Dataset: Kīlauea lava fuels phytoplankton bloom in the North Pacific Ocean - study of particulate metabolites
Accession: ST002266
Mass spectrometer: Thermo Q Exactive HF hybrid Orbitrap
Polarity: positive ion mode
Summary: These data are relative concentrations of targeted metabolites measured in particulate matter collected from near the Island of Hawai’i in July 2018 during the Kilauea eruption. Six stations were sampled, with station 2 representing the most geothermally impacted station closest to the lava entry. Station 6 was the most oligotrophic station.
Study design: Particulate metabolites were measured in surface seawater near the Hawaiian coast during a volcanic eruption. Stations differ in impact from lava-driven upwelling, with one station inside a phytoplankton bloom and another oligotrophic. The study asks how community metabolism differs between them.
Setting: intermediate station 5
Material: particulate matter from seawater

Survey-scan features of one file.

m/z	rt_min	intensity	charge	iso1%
160.9870	1.78	3.7e4	-	-
214.0636	1.78	5.7e4	-	-
176.9719	1.79	5.9e5	-	-
216.0959	1.79	1.5e5	-	-
295.1289	1.79	1.5e5	1	18
169.9976	1.79	6.7e4	-	-
331.9159	1.80	4.5e4	-	-
113.0964	1.80	3.5e4	-	-
130.1591	1.81	1.1e5	-	-
129.0911	1.81	1.2e5	-	-
111.5218	1.81	6.0e4	-	-
216.0942	1.82	1.4e5	-	-
111.0807	1.82	1.1e5	-	-
151.0729	1.82	9.3e4	-	-
99.0140	1.83	9.2e4	-	-
293.1796	1.84	4.2e4	-	-
111.0206	1.85	6.6e5	-	-
285.1556	1.85	2.1e5	-	-
225.1232	1.85	1.8e5	-	-
307.1375	1.85	8.3e4	-	-
182.1175	1.85	6.5e4	-	-
111.5218	1.85	5.5e4	-	-
167.0692	1.85	3.6e4	-	-
214.8999	1.87	4.3e4	-	-
385.1103	1.88	3.8e5	1	13
407.0923	1.88	1.3e5	-	-
224.0117	1.88	3.8e4	-	-
101.0533	1.88	3.5e4	-	-
119.0359	1.89	3.6e4	-	-
259.0998	1.89	2.6e5	1	13
197.0808	1.89	8.2e4	-	-
183.1016	1.89	6.8e4	-	-
94.5460	1.91	2.1e5	-	-
171.1015	1.91	5.5e4	-	-
172.9958	1.92	4.4e4	-	-
112.9671	1.92	1.0e5	-	-
99.0141	1.93	1.0e5	-	-
179.0863	1.93	5.0e4	-	-
192.0928	1.94	1.1e5	-	-
230.0980	1.94	5.0e4	-	-
147.0663	1.94	4.8e4	-	-
162.1105	1.94	3.5e4	-	-
209.1193	1.95	1.1e5	-	-
111.5221	1.95	5.8e4	-	-
159.0916	1.95	5.7e4	-	-
144.0808	1.95	4.5e4	-	-
146.0600	1.95	7.1e4	-	-
227.0791	1.95	6.4e4	-	-
130.0652	1.96	4.4e4	-	-
227.1753	1.96	1.3e5	-	-
180.5744	1.96	8.1e4	-	-
214.0637	1.96	4.8e4	-	-
289.1621	1.97	5.7e4	-	-
172.1525	1.97	3.7e4	-	-
157.9738	1.97	3.6e4	-	-
115.0756	1.97	9.2e4	-	-
96.9614	1.97	6.9e4	-	-
180.5743	1.98	5.1e4	-	-
228.2322	1.98	3.6e4	-	-
109.0420	2.00	4.1e4	-	-
216.0958	2.00	1.6e5	-	-
94.5469	2.01	1.5e5	-	-
222.6136	2.01	5.6e4	-	-
151.0753	2.01	4.1e4	-	-
246.1700	2.01	5.5e4	-	-
172.9958	2.01	4.6e4	-	-
111.5221	2.02	6.9e4	-	-
438.1888	2.03	3.6e4	-	-
275.8888	2.04	1.2e5	-	-
214.0636	2.04	4.3e4	-	-
117.9598	2.04	1.0e5	-	-
113.0170	2.04	5.1e4	-	-
214.9000	2.05	4.9e4	-	-
172.9960	2.05	4.4e4	-	-
246.0073	2.05	3.7e4	-	-
99.0141	2.06	8.4e4	-	-
172.9774	2.06	8.2e4	-	-
167.0338	2.06	6.7e4	-	-
199.0942	2.06	3.8e4	-	-
210.9976	2.06	3.5e4	-	-
184.4854	2.06	3.4e4	-	-
223.0965	2.06	1.0e5	-	-
168.0957	2.06	4.6e4	-	-
150.0852	2.06	4.5e4	-	-
287.0338	2.06	3.9e4	-	-
317.0910	2.07	3.9e4	-	-
155.5285	2.07	3.5e4	-	-
169.0859	2.08	5.7e4	-	-
180.5745	2.09	6.4e4	-	-
279.1640	2.09	6.1e4	-	-
167.0702	2.09	4.9e4	-	-
349.1832	2.09	5.3e5	1	15
216.0959	2.09	1.4e5	-	-
186.1852	2.09	3.8e4	-	-
327.2012	2.10	5.4e5	1	16
372.2591	2.10	2.6e5	1	18
94.5461	2.10	1.6e5	-	-
273.1267	2.10	4.3e4	-	-
124.0871	2.10	3.9e4	-	-
365.1573	2.11	3.8e4	-	-
181.9882	2.11	5.8e4	-	-
111.5220	2.12	5.3e4	-	-
104.0090	2.12	3.5e4	-	-
253.1910	2.12	5.4e5	1	15
298.0968	2.12	4.9e5	1	13
314.0916	2.12	3.2e5	1	17
216.0961	2.12	1.4e5	-	-
183.0628	2.12	4.2e4	-	-
172.9949	2.12	4.2e4	-	-
118.9676	2.12	3.9e4	-	-
135.9454	2.12	3.6e4	-	-
91.0547	2.13	2.4e5	-	-
180.5744	2.13	4.7e4	-	-
176.9539	2.13	3.6e4	-	-
240.0542	2.13	3.6e4	-	-
124.0413	2.14	3.9e5	-	-
136.0757	2.14	4.6e4	-	-
213.2834	2.14	5.1e4	-	-
171.1015	2.14	5.1e4	-	-
214.9001	2.14	5.0e4	-	-
165.0458	2.14	3.5e4	-	-
99.0141	2.15	9.8e4	-	-
111.5220	2.15	6.6e4	-	-
246.1699	2.15	3.9e4	-	-
214.0639	2.16	4.7e4	-	-
216.0944	2.17	1.2e5	-	-
214.1151	2.17	4.8e4	-	-
358.2071	2.17	1.7e5	1	20
282.1158	2.17	1.4e5	-	-
124.0696	2.17	3.8e4	-	-
363.1624	2.18	5.0e4	-	-
180.5746	2.18	4.0e4	-	-
200.9912	2.21	6.5e4	-	-
111.5221	2.21	5.6e4	-	-
227.1753	2.22	1.0e5	-	-
108.5179	2.23	5.2e4	-	-
217.0972	2.23	4.6e4	-	-
135.9651	2.23	4.2e4	-	-
215.9832	2.24	3.6e4	-	-
111.5220	2.24	5.7e4	-	-
158.1176	2.25	9.1e4	-	-
95.0860	2.25	1.2e5	-	-
172.9962	2.27	5.2e4	-	-
141.9835	2.27	1.1e5	-	-
111.5213	2.27	4.6e4	-	-
161.9695	2.28	4.3e4	-	-
372.1865	2.28	4.0e4	-	-
111.5221	2.29	5.9e4	-	-
128.1071	2.30	1.3e5	-	-
196.0945	2.30	7.0e4	-	-
180.5746	2.30	3.9e4	-	-
110.0968	2.30	3.8e4	-	-
156.1019	2.31	1.6e5	-	-
139.0754	2.31	1.2e5	-	-
214.1149	2.31	4.2e4	-	-
174.1125	2.32	2.3e5	-	-
219.1703	2.32	8.1e4	-	-
147.0993	2.33	2.3e5	-	-
155.0702	2.33	5.3e4	-	-
99.0141	2.33	9.6e4	-	-
102.0134	2.35	1.5e5	-	-
245.1860	2.35	1.2e5	-	-
159.0062	2.35	3.7e4	-	-
139.9632	2.35	3.6e4	-	-
174.0695	2.35	3.5e4	-	-
171.1014	2.35	4.6e4	-	-
104.1073	2.35	3.5e4	-	-
163.1167	2.35	3.5e4	-	-
124.0413	2.36	4.0e5	1	6
134.0934	2.36	2.9e5	1	13
147.6416	2.36	1.1e5	-	-
148.5717	2.36	1.0e5	-	-
222.6126	2.36	8.3e4	-	-
181.1273	2.36	7.0e4	-	-
150.9958	2.36	3.6e4	-	-
121.0952	2.36	1.5e5	-	-
133.0856	2.36	6.4e4	-	-
180.5746	2.36	5.2e4	-	-
119.0716	2.36	4.3e4	-	-
251.9398	2.36	3.6e4	-	-
132.0777	2.36	3.5e4	-	-
130.0080	2.37	4.0e5	-	-
99.0140	2.37	9.1e4	-	-
118.0733	2.37	8.4e4	-	-
200.9910	2.37	6.1e4	-	-
378.2147	2.37	5.5e4	-	-
117.0670	2.37	5.3e4	-	-
283.0058	2.37	4.0e4	-	-
151.0752	2.37	3.8e4	-	-
293.8548	2.37	3.5e4	-	-
164.1262	2.38	7.7e5	-	-
146.0934	2.38	2.2e5	-	-
132.0037	2.38	1.2e5	-	-
146.0918	2.38	1.1e5	-	-
222.6143	2.38	6.7e4	-	-
331.9159	2.38	3.5e4	-	-
155.9746	2.38	4.9e4	-	-
163.1198	2.38	3.6e4	-	-
126.9721	2.39	1.7e5	-	-
94.5459	2.39	1.4e5	-	-
